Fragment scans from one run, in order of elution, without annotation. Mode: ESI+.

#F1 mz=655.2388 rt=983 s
122.0714/10 | 475.2124/4 | 477.2268/11 | 493.2213/13 | 502.2107/4 | 503.2202/4 | 507.2395/17 | 508.2469/100 | 509.2319/23 | 510.2335/4 | 523.2350/13 | 524.2394/8 | 533.2181/13 | 534.2252/17 | 535.2416/5 | 537.2122/43 | 538.2177/5 | 551.2266/8 | 568.2307/19 | 595.2385/12

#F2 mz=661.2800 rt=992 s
405.2060/11 | 406.2032/19 | 486.2358/17 | 487.2386/35 | 500.2539/18 | 501.2572/38 | 502.2482/29 | 513.2585/20 | 528.2840/11 | 529.2886/36 | 530.2988/10 | 539.2731/29 | 543.2709/13 | 545.2485/9 | 557.2882/28 | 559.2658/11 | 572.2831/11 | 573.2858/26 | 574.2902/100 | 583.2649/13 | 601.2825/46 | 617.3117/10

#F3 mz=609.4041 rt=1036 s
122.0712/100 | 249.1347/11 | 255.1275/4 | 281.1068/10 | 283.1225/27 | 577.3970/7

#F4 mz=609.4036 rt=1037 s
122.0712/100 | 249.1346/10 | 281.1068/10 | 283.1224/29 | 577.3787/7

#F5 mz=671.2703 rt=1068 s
467.2450/9 | 481.2608/19 | 482.2664/28 | 483.2837/9 | 509.2532/15 | 524.2429/11 | 525.2700/83 | 526.2769/34 | 535.2332/16 | 536.2387/17 | 539.2697/10 | 540.2729/14 | 553.1749/8 | 553.2441/100 | 554.2474/51 | 555.2500/8 | 567.2601/17 | 568.2659/10 | 584.2812/36 | 585.2850/18 | 611.2711/19 | 612.2742/10

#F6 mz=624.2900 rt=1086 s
147.1170/4 | 156.1020/29 | 184.0734/19 | 434.2634/11 | 452.2731/11 | 490.2898/11 | 508.3015/36 | 525.3182/14 | 526.2136/6 | 526.2487/10 | 526.3289/100

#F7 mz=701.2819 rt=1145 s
184.0737/21 | 469.2232/28 | 483.2380/54 | 484.2453/62 | 513.2142/41 | 514.2186/33 | 525.2500/57 | 526.2540/22 | 527.2269/77 | 528.2342/56 | 555.2709/27 | 565.2444/71 | 566.2482/28 | 569.2770/52 | 570.2822/42 | 597.2716/76 | 598.2947/39 | 614.2936/100 | 615.2974/45 | 623.2718/32 | 624.2776/22 | 641.2838/29

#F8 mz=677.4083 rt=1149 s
184.0735/100

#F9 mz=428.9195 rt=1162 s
144.9192/4 | 210.0080/100 | 212.0052/24 | 248.0239/15 | 250.0199/5 | 261.0315/9 | 392.9426/14 | 428.9199/45

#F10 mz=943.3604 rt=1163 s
737.3168/16 | 738.3202/13 | 779.3265/11 | 797.3476/12 | 810.2050/9 | 810.3568/34 | 811.2106/22 | 811.3644/100 | 812.2127/19 | 812.3693/73 | 813.3713/23 | 825.3799/11 | 851.1965/14 | 851.3669/52 | 852.2010/11 | 852.3686/40 | 853.3685/10 | 869.3845/14 | 870.3846/21 | 883.3951/31 | 884.2284/11 | 884.4000/30

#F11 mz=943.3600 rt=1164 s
323.7102/11 | 388.8380/13 | 702.2794/12 | 732.5206/12 | 768.4606/12 | 792.3552/14 | 810.3610/21 | 811.2145/33 | 811.3668/100 | 812.2184/21 | 812.3737/89 | 813.3687/28 | 824.3707/14 | 842.3657/13 | 851.3738/50 | 852.3721/53 | 869.3853/14 | 870.3855/24 | 883.3996/42 | 884.4016/41 | 887.3517/11 | 917.5917/13

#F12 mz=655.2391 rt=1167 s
451.2129/12 | 452.2170/6 | 465.2290/13 | 466.2361/20 | 467.2532/8 | 492.2162/6 | 495.2030/30 | 496.2068/18 | 509.1956/42 | 510.1986/22 | 519.2021/16 | 520.2086/20 | 521.2192/8 | 524.2416/16 | 525.2457/7 | 551.2286/20 | 552.2498/9 | 568.1213/6 | 568.1605/10 | 568.2502/100 | 569.2352/53 | 583.2750/6

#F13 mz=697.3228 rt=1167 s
61.9268/42 | 70.0648/65 | 104.1070/64 | 115.0865/100 | 130.0858/81 | 624.3168/90 | 638.3323/46 | 664.8885/44

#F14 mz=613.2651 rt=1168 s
70.0649/4 | 115.0866/18 | 418.2124/4 | 455.2434/5 | 477.2306/10 | 486.2270/8 | 506.2464/26 | 507.2497/9 | 509.2567/7 | 510.2619/5 | 526.2391/6 | 537.1490/6 | 537.1859/10 | 537.2679/100 | 538.2711/40 | 539.2683/4 | 541.2989/6 | 569.2072/8 | 569.2966/64 | 570.2995/23 | 585.2933/8

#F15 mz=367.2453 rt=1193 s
201.0733/2 | 367.2457/100

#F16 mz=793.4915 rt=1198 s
86.0958/25 | 104.1070/91 | 121.1272/14 | 132.1013/30 | 174.1353/14 | 184.0732/100 | 206.0656/45 | 544.8047/14

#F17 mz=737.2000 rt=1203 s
184.0730/43 | 505.1436/32 | 519.1594/73 | 520.1650/69 | 525.2493/79 | 526.2546/36 | 533.2699/42 | 549.1329/52 | 550.1392/29 | 563.1663/90 | 564.1550/49 | 590.1595/22 | 601.1855/74 | 602.1886/30 | 605.2181/56 | 606.2229/33 | 633.2156/71 | 634.2191/26 | 649.2173/28 | 650.2205/100 | 651.2234/25 | 659.1965/32

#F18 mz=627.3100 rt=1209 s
422.2421/10 | 423.2454/13 | 465.2411/8 | 466.2318/19 | 467.2355/40 | 481.2643/6 | 495.2798/9 | 509.2986/12 | 510.2906/28 | 523.3138/7 | 539.2753/8 | 549.2930/6 | 551.3097/5 | 552.2883/10 | 553.2933/35 | 554.2116/12 | 554.2986/100 | 567.3064/17 | 581.3257/25 | 582.3378/10 | 583.2465/11 | 583.3403/85

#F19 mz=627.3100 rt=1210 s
422.2484/10 | 423.2449/14 | 465.2384/7 | 466.2308/20 | 467.2353/37 | 478.2740/7 | 481.2609/9 | 495.2772/9 | 509.2988/9 | 510.2904/28 | 523.3137/7 | 539.2713/11 | 551.3095/5 | 552.2893/13 | 553.2752/37 | 554.2120/10 | 554.2971/100 | 567.2881/18 | 581.3228/30 | 582.3358/6 | 583.2462/11 | 583.3387/97

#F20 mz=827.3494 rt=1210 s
184.0735/48 | 623.3067/14 | 681.3241/28 | 682.3183/12 | 694.3331/30 | 695.2221/18 | 695.3408/100 | 696.3445/48 | 697.3508/15 | 721.3194/12 | 735.3416/38 | 736.3464/18 | 740.3364/12 | 753.3562/29 | 754.2253/17 | 754.3605/58 | 755.3683/25 | 767.2320/16 | 767.3698/35 | 768.3843/18 | 795.3726/15

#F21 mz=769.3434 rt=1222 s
74.0977/11 | 77.0024/8 | 100.0654/10 | 104.1067/30 | 155.1703/10 | 174.9889/9 | 184.0728/15 | 224.2141/9 | 228.8125/9 | 252.9153/10 | 454.4757/9 | 458.3175/9 | 609.2897/23 | 623.3130/27 | 637.3263/47 | 638.3282/23 | 682.3261/19 | 695.3398/27 | 696.3443/100 | 697.3477/33 | 710.3655/19 | 753.0602/13

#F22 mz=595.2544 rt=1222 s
475.2508/13 | 477.2282/6 | 478.2359/13 | 491.2496/4 | 492.2540/4 | 501.2286/48 | 502.2339/11 | 503.2069/14 | 504.2127/5 | 505.2672/4 | 507.2755/39 | 508.2803/8 | 519.2433/5 | 522.2420/5 | 533.2546/28 | 534.2573/7 | 551.1602/5 | 551.1974/10 | 551.2649/100 | 552.2851/23 | 559.2371/5 | 577.2645/17

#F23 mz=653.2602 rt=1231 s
449.2339/10 | 463.2496/13 | 464.2577/19 | 465.2376/5 | 490.2361/6 | 493.2232/26 | 494.2290/11 | 507.1406/5 | 507.2163/61 | 508.2182/9 | 517.2243/19 | 518.2300/17 | 521.2581/9 | 522.2617/13 | 549.2665/14 | 551.2284/10 | 566.1828/10 | 566.2709/100 | 567.2573/21 | 581.2958/8 | 593.2599/10 | 611.2726/6

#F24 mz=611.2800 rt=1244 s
477.2328/20 | 478.2384/23 | 479.2466/11 | 487.2415/39 | 488.2292/10 | 496.2867/10 | 501.2206/21 | 505.2536/40 | 506.2369/14 | 515.2369/14 | 517.2501/44 | 519.2320/17 | 523.2646/26 | 532.2407/16 | 533.2456/100 | 550.2690/11 | 551.2582/46 | 552.2634/67 | 561.2578/70 | 565.2766/15 | 579.2717/21 | 593.2870/52

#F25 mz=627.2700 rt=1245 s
452.2188/18 | 453.2196/34 | 465.2399/8 | 466.2449/18 | 467.2352/48 | 468.2421/27 | 494.2343/11 | 494.2818/13 | 495.2663/42 | 496.2874/9 | 505.2657/32 | 511.2384/10 | 522.2748/11 | 523.2769/48 | 525.2569/25 | 538.2566/16 | 539.2753/33 | 540.1984/12 | 540.2820/100 | 549.2589/18 | 567.2706/56 | 583.3068/8

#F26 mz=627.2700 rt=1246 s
423.2500/8 | 452.2169/17 | 453.2213/36 | 466.2356/24 | 467.2367/44 | 468.2423/28 | 479.2806/9 | 494.2285/10 | 494.2813/15 | 495.2674/51 | 496.2850/11 | 505.2506/34 | 511.2367/12 | 521.2698/11 | 522.2675/12 | 523.2618/60 | 525.2398/30 | 538.2619/14 | 539.2592/38 | 540.2640/100 | 549.2416/21 | 567.2507/60

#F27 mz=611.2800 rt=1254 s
461.2344/12 | 477.2331/12 | 478.2232/14 | 479.2476/10 | 486.2453/9 | 487.2408/39 | 504.2573/8 | 505.2534/15 | 515.2367/12 | 517.2500/41 | 523.2710/15 | 524.2573/14 | 531.2545/10 | 532.2447/17 | 533.1777/9 | 533.2440/100 | 550.2637/9 | 551.2576/24 | 552.2631/39 | 561.2571/59 | 579.2686/13 | 593.2662/32

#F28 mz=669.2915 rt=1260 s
451.2501/23 | 452.2551/18 | 481.2363/19 | 495.2525/33 | 496.2598/21 | 509.2709/14 | 523.2498/55 | 524.2533/18 | 533.2714/50 | 534.2764/24 | 537.2933/22 | 538.2952/24 | 551.2838/27 | 552.2710/15 | 565.3008/47 | 566.1591/13 | 566.3034/15 | 567.2805/37 | 582.3052/100 | 583.3083/33 | 591.2845/13 | 609.2964/19

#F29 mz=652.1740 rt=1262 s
115.0871/7 | 159.0770/7 | 491.1407/6 | 494.1532/16 | 505.1473/17 | 507.1364/6 | 517.1226/6 | 518.1686/6 | 519.1761/6 | 520.1482/63 | 533.1570/25 | 535.1613/26 | 536.1796/6 | 546.1661/40 | 547.1406/29 | 550.1446/37 | 558.1694/6 | 564.1772/17 | 565.1482/11 | 592.0817/14 | 592.1761/100 | 593.1816/6

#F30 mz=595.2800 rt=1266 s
461.2257/6 | 462.2335/12 | 463.2391/7 | 507.2447/6 | 533.2562/6 | 534.2740/26 | 535.1595/5 | 535.1964/10 | 535.2610/100

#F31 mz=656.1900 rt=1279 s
495.1599/5 | 496.1521/49 | 497.1546/4 | 521.1347/5 | 522.0342/5 | 522.0676/7 | 522.1309/100 | 523.0707/5 | 523.1342/61 | 524.1433/8 | 539.1734/7 | 554.1573/5 | 580.1561/5 | 596.1888/33

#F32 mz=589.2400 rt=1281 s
456.2278/18 | 457.2362/22 | 458.2446/12 | 482.2060/17 | 483.2143/41 | 484.2225/87 | 485.2312/90 | 486.2390/35 | 488.2159/15 | 489.2261/14 | 501.2240/23 | 502.2336/19 | 511.2124/11 | 512.2161/82 | 513.2273/100 | 514.2368/26 | 528.2108/42 | 529.2208/52 | 530.2264/18 | 544.2421/33 | 545.2532/46 | 546.2607/14

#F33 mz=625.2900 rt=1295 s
423.2536/5 | 461.2258/6 | 479.2487/5 | 487.2494/6 | 501.2181/10 | 505.2502/17 | 515.2492/5 | 517.2627/6 | 519.2443/6 | 536.2844/6 | 537.2769/18 | 545.2542/8 | 546.2607/12 | 547.1547/7 | 547.1926/8 | 547.2603/100 | 565.2890/6 | 566.2789/12 | 575.2559/34 | 579.3044/5 | 593.2849/8 | 607.3023/15

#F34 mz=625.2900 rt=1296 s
423.2546/5 | 461.2345/6 | 477.2340/5 | 487.2517/5 | 501.2332/9 | 504.2638/5 | 505.2524/13 | 515.2475/5 | 537.2788/19 | 545.2562/9 | 546.2761/13 | 547.1938/12 | 547.2798/100 | 564.2850/4 | 565.2952/8 | 566.2988/10 | 575.2779/32 | 579.3085/5 | 593.2883/7 | 607.3074/16

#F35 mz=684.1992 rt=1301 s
236.1497/6 | 453.1218/6 | 481.1562/10 | 482.1545/15 | 483.1660/5 | 494.1661/6 | 508.1319/34 | 509.1387/15 | 535.1590/12 | 536.1429/66 | 537.1470/18 | 548.1468/6 | 563.1684/10 | 564.0905/12 | 564.1763/91 | 565.1801/31 | 578.1568/11 | 596.1104/12 | 596.2059/100 | 597.2091/37 | 609.2960/7 | 624.2028/9

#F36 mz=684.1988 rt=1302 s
91.0573/27 | 167.0553/19 | 225.0431/15 | 236.1503/15 | 239.0960/15 | 299.0636/14 | 359.0283/36 | 483.1649/13 | 509.1331/30 | 510.1316/35 | 536.1615/15 | 537.1284/55 | 546.1493/9 | 554.1212/43 | 564.1561/22 | 565.1616/84 | 579.1662/11 | 596.2011/13 | 597.2079/100 | 606.1822/9 | 625.2053/9 | 656.2148/11

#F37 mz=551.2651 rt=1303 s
95.0858/13 | 133.1020/9 | 433.2492/12 | 434.2562/13 | 449.2014/7 | 464.2319/15 | 475.2512/65 | 476.2672/11 | 477.2299/36 | 478.2364/80 | 479.2524/19 | 492.1335/10 | 501.2281/51 | 506.2807/8 | 507.2903/100 | 508.2802/29 | 522.2408/16 | 533.1929/12 | 533.2724/90 | 534.2590/24 | 536.1252/15 | 536.2583/12

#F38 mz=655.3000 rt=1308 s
144.1027/17 | 236.1494/100 | 237.1517/24 | 446.3568/14 | 447.3613/17 | 458.3595/18 | 459.3492/35 | 479.2567/15 | 480.2453/32 | 481.2513/78 | 508.2794/25 | 509.2820/54 | 535.2808/23 | 539.2730/33 | 552.2847/22 | 553.2897/83 | 563.2758/29 | 566.3072/17 | 567.3080/66 | 568.2249/15 | 568.3141/88 | 595.3041/44

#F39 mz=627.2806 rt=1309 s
75.0440/9 | 133.1015/5 | 450.2516/5 | 469.2689/5 | 493.2007/12 | 500.2446/12 | 505.2229/35 | 508.2504/8 | 519.2510/6 | 523.2889/5 | 537.2588/6 | 540.2582/4 | 551.1984/11 | 551.2834/100 | 566.3040/6 | 567.3068/5 | 580.2531/8 | 583.2197/8 | 583.3129/64 | 594.3018/5 | 595.3011/9 | 599.3112/8

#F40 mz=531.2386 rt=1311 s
429.2102/4 | 430.2135/4 | 443.2234/9 | 444.2305/17 | 445.2479/5 | 457.2478/5 | 458.1671/6 | 458.2467/100 | 459.2536/59 | 460.2587/10 | 472.2257/5 | 473.2345/10 | 485.2347/10 | 486.2393/6 | 487.2494/12 | 503.2467/22 | 504.2616/10 | 513.2438/5 | 516.2324/8 | 517.2248/6

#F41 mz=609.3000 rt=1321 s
461.2406/6 | 462.2328/9 | 463.2411/8 | 547.2903/5 | 548.2924/14 | 549.1708/5 | 549.2108/12 | 549.2951/100

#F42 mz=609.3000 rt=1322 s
461.2267/5 | 462.2345/10 | 463.2409/7 | 493.1170/4 | 494.1591/9 | 495.1558/40 | 496.1509/11 | 507.1326/4 | 522.1426/7 | 547.2876/5 | 548.2742/20 | 549.1704/5 | 549.2100/11 | 549.2935/100

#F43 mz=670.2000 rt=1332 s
236.1492/19 | 237.1524/10 | 446.3555/4 | 447.3506/8 | 448.3553/6 | 459.3625/5 | 460.3643/5 | 496.1519/27 | 497.1560/5 | 522.1309/21 | 523.0704/10 | 523.1334/100 | 524.1593/5 | 610.2081/13

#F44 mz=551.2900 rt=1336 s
435.2128/6 | 435.2610/14 | 436.2570/32 | 437.2605/40 | 448.2200/14 | 449.2220/23 | 462.2470/7 | 463.2403/14 | 464.2465/6 | 491.2847/5 | 508.2868/4 | 519.2814/12 | 521.2664/6 | 522.3070/32 | 523.2015/6 | 523.2355/8 | 523.2977/100 | 524.3165/9

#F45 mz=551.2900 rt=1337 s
435.2133/6 | 435.2611/10 | 436.2570/27 | 437.2613/37 | 447.2278/6 | 448.2198/12 | 449.2224/26 | 462.2458/6 | 463.2409/13 | 464.2578/5 | 491.2843/5 | 518.2776/5 | 519.2661/12 | 521.2617/4 | 522.2594/5 | 522.3120/21 | 523.2347/7 | 523.2981/100 | 524.3146/5 | 536.2872/5

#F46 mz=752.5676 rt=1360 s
70.0003/4 | 86.0962/15 | 122.9166/4 | 124.9996/14 | 125.1595/4 | 147.1820/4 | 184.0734/100 | 280.0798/5 | 569.3199/5 | 746.8308/7

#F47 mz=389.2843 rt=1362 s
69.0673/5 | 69.0712/13 | 83.0820/2 | 83.0871/5 | 105.0715/2 | 155.0856/2 | 181.1013/3 | 195.1174/1 | 205.1012/2 | 209.1324/3 | 219.1161/2 | 221.1334/3 | 223.1481/2 | 232.1254/1 | 237.1279/2 | 245.1334/3 | 247.1484/9 | 249.1277/12 | 263.1433/8 | 264.1512/30 | 265.1591/13 | 389.2845/100

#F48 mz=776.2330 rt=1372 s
73.9455/5 | 91.0573/73 | 114.0732/21 | 132.9055/6 | 149.0452/12 | 167.0556/28 | 184.0736/28 | 223.0637/39 | 225.0435/42 | 268.9783/22 | 281.0538/10 | 285.0098/58 | 286.9904/6 | 299.0622/100 | 303.0192/32 | 344.9790/8 | 355.0709/54 | 359.0288/81 | 373.0830/8 | 476.4038/6 | 594.3488/5 | 719.7429/5

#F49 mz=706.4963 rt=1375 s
71.0857/7 | 184.0742/4 | 327.0785/31 | 328.0822/21 | 383.1462/7 | 439.2031/44 | 453.2194/11 | 454.2230/12 | 495.1743/6 | 495.2081/7 | 495.2665/100 | 551.3489/12

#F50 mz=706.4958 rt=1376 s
71.0855/8 | 85.1012/5 | 184.0738/5 | 327.0784/45 | 328.0813/16 | 383.1428/10 | 439.2030/40 | 453.2178/18 | 454.2249/12 | 495.2661/100 | 551.3293/16

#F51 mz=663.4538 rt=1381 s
383.1409/28 | 439.2035/78 | 495.1765/4 | 495.2063/5 | 495.2662/100 | 551.3279/7

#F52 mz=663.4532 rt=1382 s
383.1409/27 | 439.2037/76 | 495.2663/100 | 551.3286/7

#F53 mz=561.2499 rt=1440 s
262.2528/5 | 487.1670/6 | 487.2515/92 | 515.1496/6 | 515.1841/10 | 515.2609/100

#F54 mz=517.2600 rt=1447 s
120.8994/5 | 209.1495/5 | 219.8119/5 | 310.7033/5 | 350.3795/5 | 356.9909/5 | 388.3042/6 | 461.2813/16 | 488.1628/10 | 488.2343/100 | 489.2682/30 | 499.2610/5 | 502.2498/19

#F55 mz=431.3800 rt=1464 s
164.0834/53 | 165.0913/100 | 166.0944/53 | 205.1225/9 | 206.1254/10 | 431.3838/43

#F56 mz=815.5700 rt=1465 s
462.2470/5 | 463.2535/6 | 508.2902/7 | 509.2925/4 | 534.2783/9 | 535.2847/39 | 536.2078/10 | 536.2899/100 | 537.2097/7 | 537.2776/74

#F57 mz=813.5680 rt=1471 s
461.2336/6 | 507.2767/6 | 534.2792/27 | 535.1687/5 | 535.2061/11 | 535.2864/100 | 536.2907/35

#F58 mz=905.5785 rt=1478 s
493.2386/9 | 507.2538/6 | 566.2665/4 | 567.1914/10 | 567.2802/100 | 595.2786/13 | 626.2996/27 | 627.2025/13 | 627.3077/89

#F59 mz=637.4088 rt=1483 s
303.1907/41 | 304.1940/6 | 379.1481/5 | 379.1890/100 | 380.1921/18 | 397.1996/6

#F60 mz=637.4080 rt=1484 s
303.1908/42 | 304.1942/6 | 379.1891/100 | 380.1923/19 | 397.1994/6 | 637.4084/14

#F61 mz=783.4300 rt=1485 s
184.0737/6 | 270.9861/33 | 273.1804/22 | 288.9961/6 | 329.0280/33 | 555.2214/100 | 556.2249/20 | 783.4301/7

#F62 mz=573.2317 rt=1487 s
198.9644/4 | 270.9859/33 | 288.9957/2 | 345.0227/6 | 573.2314/100

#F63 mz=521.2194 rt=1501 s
61.9468/4 | 98.1139/5 | 137.9178/6 | 158.9648/7 | 166.8775/5 | 172.9516/14 | 190.9617/17 | 194.0606/4 | 210.9669/10 | 228.9779/38 | 239.7596/5 | 246.9904/20 | 311.1905/20 | 329.2018/11 | 391.1610/8 | 429.1804/9 | 447.1823/100 | 465.2001/14 | 470.2009/7

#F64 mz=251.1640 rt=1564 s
57.0696/12 | 135.0804/12 | 139.0394/10 | 145.1007/13 | 149.0237/13 | 149.0965/14 | 159.1170/12 | 163.0764/13 | 167.0851/12 | 173.0962/10 | 177.1264/10 | 191.1071/22 | 193.0496/18 | 195.1015/100 | 205.1222/18 | 206.1006/11 | 209.1336/9 | 219.1377/11 | 223.0757/12 | 233.1169/11 | 233.1539/18 | 251.1620/66

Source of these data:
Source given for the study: environmental samples
Mass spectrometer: Q Exactive
Preparation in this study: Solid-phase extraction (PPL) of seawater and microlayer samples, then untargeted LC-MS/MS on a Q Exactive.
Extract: solid-phase extraction (PPL)
Material: total organic matter
Setting: seaspray mesocosm
Dataset: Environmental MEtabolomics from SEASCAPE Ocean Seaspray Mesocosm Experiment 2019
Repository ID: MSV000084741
